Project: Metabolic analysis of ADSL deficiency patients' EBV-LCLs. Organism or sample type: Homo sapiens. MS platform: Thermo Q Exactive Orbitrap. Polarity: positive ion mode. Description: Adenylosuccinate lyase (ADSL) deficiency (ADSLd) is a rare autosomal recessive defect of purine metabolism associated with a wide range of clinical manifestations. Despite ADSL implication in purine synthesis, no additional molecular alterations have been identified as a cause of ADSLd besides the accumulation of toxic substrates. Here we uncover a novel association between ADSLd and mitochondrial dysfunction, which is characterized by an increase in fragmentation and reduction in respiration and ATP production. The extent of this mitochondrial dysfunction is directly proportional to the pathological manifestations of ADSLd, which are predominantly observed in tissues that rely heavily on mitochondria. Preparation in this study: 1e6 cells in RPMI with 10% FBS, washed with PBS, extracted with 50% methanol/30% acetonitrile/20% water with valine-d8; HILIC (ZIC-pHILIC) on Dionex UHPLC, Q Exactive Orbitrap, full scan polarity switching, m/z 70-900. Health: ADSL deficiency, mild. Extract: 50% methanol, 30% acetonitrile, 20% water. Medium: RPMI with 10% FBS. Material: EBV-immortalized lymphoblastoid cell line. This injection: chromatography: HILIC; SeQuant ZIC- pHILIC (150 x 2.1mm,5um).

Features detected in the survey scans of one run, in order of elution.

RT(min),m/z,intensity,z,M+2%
8.33,98.984,3.0e5,-,-
8.33,343.234,1.8e5,-,-
8.33,112.076,1.0e5,-,-
8.35,212.128,1.6e5,-,-
8.35,226.069,1.4e5,-,-
8.37,261.160,7.7e4,-,-
8.39,132.066,2.4e5,-,-
8.39,371.113,7.4e4,-,-
8.48,101.068,7.9e4,-,-
8.48,340.882,7.2e4,-,-
8.50,318.900,9.6e4,-,-
8.50,350.987,7.6e4,-,-
8.50,101.074,7.4e4,-,-
8.52,237.196,8.7e4,-,-
8.52,224.128,8.4e4,-,-
8.52,395.356,7.4e4,-,-
8.52,338.161,7.3e4,-,-
8.54,168.946,3.4e5,-,-
8.54,296.918,1.2e5,-,-
8.54,197.117,9.8e4,-,-
8.54,140.071,9.5e4,-,-
8.54,179.128,9.2e4,-,-
8.54,314.180,7.3e4,-,-
8.56,159.076,1.9e5,-,-
8.56,87.092,9.7e4,-,-
8.56,182.118,9.3e4,-,-
8.58,180.087,1.5e5,-,-
8.58,286.201,1.1e5,-,-
8.58,344.091,7.5e4,-,-
8.60,206.114,1.8e5,-,-
8.60,180.159,1.1e5,-,-
8.60,243.134,9.4e4,-,-
8.60,348.029,7.6e4,-,-
8.60,153.066,7.5e4,-,-
8.60,181.122,7.5e4,-,-
8.63,212.124,1.2e5,-,-
8.63,171.105,9.8e4,-,-
8.63,100.039,7.6e4,-,-
8.65,117.066,1.9e5,-,-
8.65,229.141,1.1e5,-,-
8.65,185.056,7.8e4,-,-
8.67,105.042,3.4e5,-,-
8.67,90.055,2.9e5,-,-
8.67,212.104,2.4e5,-,-
8.67,147.984,1.7e5,-,-
8.67,167.107,1.3e5,-,-
8.67,105.954,1.0e5,-,-
8.67,169.134,9.8e4,-,-
8.67,184.133,8.4e4,-,-
8.67,137.984,7.5e4,-,-
8.67,223.096,7.3e4,-,-
8.69,362.023,9.9e4,-,-
8.69,262.144,8.9e4,-,-
8.69,145.979,7.4e4,-,-
8.71,212.064,1.2e5,-,-
8.71,171.120,1.1e5,-,-
8.71,202.922,9.5e4,-,-
8.71,126.066,8.3e4,-,-
8.73,98.984,2.7e5,-,-
8.73,240.108,2.4e5,-,-
8.73,296.052,1.3e5,-,-
8.73,245.063,9.3e4,-,-
8.73,112.039,8.5e4,-,-
8.73,168.102,7.7e4,-,-
8.75,234.918,3.6e5,-,-
8.75,111.067,3.6e5,-,-
8.75,144.928,1.8e5,-,-
8.75,256.059,1.7e5,-,-
8.75,101.074,8.5e4,-,-
8.75,98.071,7.9e4,-,-
8.75,199.069,7.4e4,-,-
8.77,274.910,1.7e5,-,-
8.77,309.204,1.2e5,-,-
8.77,162.984,1.1e5,-,-
8.79,187.999,1.0e5,-,-
8.79,153.091,8.3e4,-,-
8.81,120.066,7.0e5,-,-
8.81,335.158,1.5e5,-,-
8.81,171.105,1.0e5,-,-
8.81,228.084,9.8e4,-,-
8.81,196.097,8.9e4,-,-
8.81,328.160,8.2e4,-,-
8.84,263.074,1.8e5,-,-
8.84,236.113,9.3e4,-,-
8.84,171.107,8.3e4,-,-
8.84,172.170,8.2e4,-,-
8.84,280.154,7.9e4,-,-
8.84,296.150,7.4e4,-,-
8.86,164.930,1.1e5,-,-
8.88,206.102,9.1e4,-,-
8.90,262.129,1.2e5,-,-
8.90,416.213,8.8e4,-,-
8.90,155.118,8.1e4,-,-
8.92,174.076,8.7e4,-,-
8.94,98.984,2.4e5,-,-
8.94,269.994,1.2e5,-,-
8.94,141.139,8.3e4,-,-
8.94,204.022,7.9e4,-,-
8.96,159.157,5.7e5,-,-
8.96,194.118,4.0e5,-,-
